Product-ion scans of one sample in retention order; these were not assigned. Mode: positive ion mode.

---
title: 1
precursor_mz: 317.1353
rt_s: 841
moz: [271.118, 317.131]
abundance: [0.036, 1.000]

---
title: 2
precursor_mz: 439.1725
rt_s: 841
moz: [80.049, 94.068, 107.050, 133.066, 134.073, 163.070, 276.236, 318.291, 354.142, 360.342, 371.134]
abundance: [0.565, 0.103, 0.109, 0.244, 0.163, 0.450, 0.469, 0.629, 0.398, 1.000, 0.204]

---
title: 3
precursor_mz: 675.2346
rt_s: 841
moz: [105.069, 358.310, 359.318, 376.336, 384.327, 385.333, 402.357, 640.586, 657.573, 658.568, 658.598, 675.234]
abundance: [0.051, 0.063, 0.076, 0.116, 0.039, 0.098, 0.120, 0.337, 0.034, 0.017, 0.137, 1.000]

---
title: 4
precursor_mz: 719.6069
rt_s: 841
moz: [384.330, 385.334, 401.354, 402.356, 666.602, 684.609, 702.624, 707.603, 719.613]
abundance: [0.147, 0.219, 0.111, 0.163, 1.000, 0.205, 0.533, 0.370, 0.391]

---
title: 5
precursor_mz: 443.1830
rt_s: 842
moz: [71.086, 127.075, 401.365, 443.187]
abundance: [0.015, 0.010, 0.037, 1.000]

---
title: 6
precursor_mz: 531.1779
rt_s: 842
moz: [105.070, 107.047, 292.232, 395.175, 455.234, 531.171]
abundance: [0.027, 0.036, 0.060, 0.407, 0.074, 1.000]

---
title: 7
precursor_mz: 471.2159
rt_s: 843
moz: [80.051, 133.089, 327.216, 335.119, 335.129, 413.194, 454.354, 471.216]
abundance: [0.159, 0.098, 0.154, 0.311, 0.156, 0.230, 0.242, 1.000]

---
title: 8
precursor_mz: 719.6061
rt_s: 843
moz: [384.327, 385.329, 401.352, 402.355, 666.602, 684.610, 702.623, 719.607]
abundance: [0.185, 0.220, 0.156, 0.198, 1.000, 0.233, 0.452, 0.584]

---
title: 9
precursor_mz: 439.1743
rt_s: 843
moz: [80.052, 91.055, 105.068, 106.075, 107.047, 133.065, 163.073, 181.086, 276.231, 318.274, 318.291, 353.125, 354.080, 354.140, 360.324, 371.147, 397.123, 439.171]
abundance: [0.227, 0.073, 0.029, 0.029, 0.047, 0.108, 0.043, 0.046, 0.287, 0.096, 0.056, 0.053, 0.032, 0.053, 0.199, 0.147, 0.045, 1.000]

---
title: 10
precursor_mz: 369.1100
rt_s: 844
moz: [91.061, 95.086, 164.925, 369.107]
abundance: [0.090, 0.023, 0.030, 1.000]

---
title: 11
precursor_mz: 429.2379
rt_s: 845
moz: [73.030, 80.948, 116.082, 195.035, 244.098, 371.151]
abundance: [0.187, 0.147, 0.059, 0.572, 0.085, 1.000]

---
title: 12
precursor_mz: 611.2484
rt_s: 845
moz: [73.047, 74.050, 147.064, 148.066, 221.083, 222.085, 266.998, 267.999, 281.052, 282.055, 355.072, 356.071, 357.077, 400.969, 401.990, 490.058, 593.401, 611.247]
abundance: [0.060, 0.031, 0.056, 0.041, 0.176, 0.065, 0.175, 0.125, 0.187, 0.138, 0.391, 0.653, 0.055, 0.034, 0.048, 0.043, 0.047, 1.000]

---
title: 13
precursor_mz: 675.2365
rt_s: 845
moz: [105.070, 335.120, 358.312, 359.312, 375.328, 376.342, 384.317, 385.330, 401.342, 402.356, 639.598, 640.583, 658.283, 658.596, 675.232]
abundance: [0.019, 0.060, 0.052, 0.042, 0.027, 0.037, 0.049, 0.056, 0.016, 0.038, 0.016, 0.316, 0.016, 0.101, 1.000]

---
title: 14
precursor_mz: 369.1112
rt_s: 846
moz: [101.061, 102.065, 369.113]
abundance: [0.020, 0.020, 1.000]

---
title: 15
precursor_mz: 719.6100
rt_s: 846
moz: [384.325, 385.329, 401.354, 402.357, 666.600, 684.609, 702.620, 719.608]
abundance: [0.186, 0.260, 0.153, 0.185, 1.000, 0.198, 0.530, 0.627]

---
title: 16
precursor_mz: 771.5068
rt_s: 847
moz: [96.921, 176.997, 195.003, 381.293, 402.358, 425.194, 577.504, 577.534, 599.500, 682.661, 703.627, 703.667, 735.599, 735.632, 735.663, 771.512]
abundance: [0.008, 0.025, 0.177, 0.012, 0.008, 0.021, 0.057, 0.055, 0.074, 0.022, 0.107, 0.047, 0.011, 0.023, 0.034, 1.000]

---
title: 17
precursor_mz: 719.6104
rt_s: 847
moz: [384.324, 385.329, 401.352, 402.355, 666.599, 684.609, 702.619, 719.604]
abundance: [0.173, 0.247, 0.141, 0.197, 1.000, 0.206, 0.507, 0.428]

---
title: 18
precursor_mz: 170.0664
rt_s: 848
moz: [66.021, 68.984, 86.994, 110.010]
abundance: [0.122, 1.000, 0.296, 0.182]

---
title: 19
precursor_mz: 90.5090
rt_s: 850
moz: [41.029, 49.990, 56.967, 57.937, 81.938, 83.938, 84.947]
abundance: [0.072, 0.068, 0.079, 1.000, 0.047, 0.161, 0.064]

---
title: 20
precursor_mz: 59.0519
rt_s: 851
moz: [41.040, 42.011, 43.021, 53.002, 59.049]
abundance: [0.079, 0.114, 1.000, 0.068, 0.085]

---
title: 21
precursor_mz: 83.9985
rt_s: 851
moz: [41.032, 41.042, 41.046, 42.038, 43.059, 57.937, 73.931]
abundance: [0.075, 0.094, 0.091, 0.542, 0.124, 1.000, 0.049]

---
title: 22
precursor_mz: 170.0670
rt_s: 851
moz: [66.021, 68.984, 84.962, 85.935, 86.993, 87.972, 96.937, 110.009, 128.951]
abundance: [0.093, 1.000, 0.157, 0.068, 0.218, 0.055, 0.173, 0.225, 0.078]

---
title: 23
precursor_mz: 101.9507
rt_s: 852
moz: [41.043, 42.038, 43.022, 43.055, 43.061, 44.054, 55.958, 58.068, 58.074, 60.046, 60.957, 71.952, 73.941, 101.949]
abundance: [0.567, 0.182, 0.679, 0.128, 0.214, 0.173, 1.000, 0.248, 0.099, 0.452, 0.254, 0.770, 0.224, 0.153]

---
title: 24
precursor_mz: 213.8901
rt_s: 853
moz: [55.934, 56.945, 70.955, 72.938, 84.960, 90.905, 113.964, 125.989, 128.869, 128.946, 128.999, 131.929, 143.859, 172.872]
abundance: [0.303, 0.194, 0.094, 0.630, 1.000, 0.212, 0.217, 0.083, 0.126, 0.042, 0.189, 0.128, 0.178, 0.170]

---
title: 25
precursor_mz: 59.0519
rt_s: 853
moz: [41.038, 42.010, 43.020, 44.027, 53.002, 59.048]
abundance: [0.040, 0.073, 1.000, 0.106, 0.054, 0.048]

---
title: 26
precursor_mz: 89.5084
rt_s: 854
moz: [55.936, 56.937, 72.938, 79.941, 81.938, 82.996]
abundance: [0.322, 0.040, 0.164, 0.043, 1.000, 0.065]

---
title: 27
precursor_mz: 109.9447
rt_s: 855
moz: [55.937, 68.988, 71.928, 81.939, 109.942]
abundance: [0.604, 0.117, 0.046, 1.000, 0.077]

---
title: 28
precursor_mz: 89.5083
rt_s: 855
moz: [55.937, 71.929, 72.938, 81.938, 82.936]
abundance: [0.311, 0.046, 0.118, 1.000, 0.041]

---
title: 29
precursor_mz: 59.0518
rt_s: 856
moz: [42.012, 42.894, 43.020, 59.049]
abundance: [0.113, 0.134, 1.000, 0.062]

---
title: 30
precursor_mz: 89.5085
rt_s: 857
moz: [55.937, 71.928, 72.939, 79.941, 81.939]
abundance: [0.269, 0.058, 0.137, 0.041, 1.000]

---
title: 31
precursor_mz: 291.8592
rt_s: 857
moz: [55.937, 72.938, 84.960, 128.879, 129.879, 131.860, 143.861, 148.870, 156.891, 157.896, 171.864, 172.864, 188.863, 192.854, 201.864, 202.867, 232.097, 246.868]
abundance: [0.155, 0.236, 0.636, 0.432, 0.158, 0.159, 0.601, 0.127, 0.260, 0.326, 0.136, 1.000, 0.285, 0.192, 0.197, 0.197, 0.158, 0.543]

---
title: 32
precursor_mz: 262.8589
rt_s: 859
moz: [56.941, 57.072, 72.938, 84.961, 100.933, 113.963, 128.875, 128.892, 140.911, 141.962, 143.859, 144.874, 156.893, 158.972, 172.862, 184.869, 204.855, 218.881]
abundance: [0.079, 0.079, 0.681, 0.464, 0.140, 0.371, 0.532, 0.118, 0.082, 0.124, 1.000, 0.084, 0.130, 0.131, 0.708, 0.142, 0.149, 0.206]

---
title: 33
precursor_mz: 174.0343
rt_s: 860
moz: [55.938, 56.945, 59.931, 70.958, 71.929, 72.938, 74.939, 84.967, 86.955, 90.905, 91.905, 93.070, 100.958, 114.949, 127.888, 129.992, 130.064, 130.948]
abundance: [0.239, 0.268, 0.413, 0.240, 0.181, 0.789, 0.215, 0.524, 0.199, 0.474, 0.784, 0.617, 1.000, 0.762, 0.241, 0.243, 0.324, 0.163]

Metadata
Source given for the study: unidentified soil organisms
Instrument: TripleTOF 5600
Study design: Untargeted metabolomics of soil samples was used to study how soil metabolites change under different nitrogen deposition conditions.
Sample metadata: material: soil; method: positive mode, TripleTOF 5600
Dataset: Nitrogen deposition soil samples
Repository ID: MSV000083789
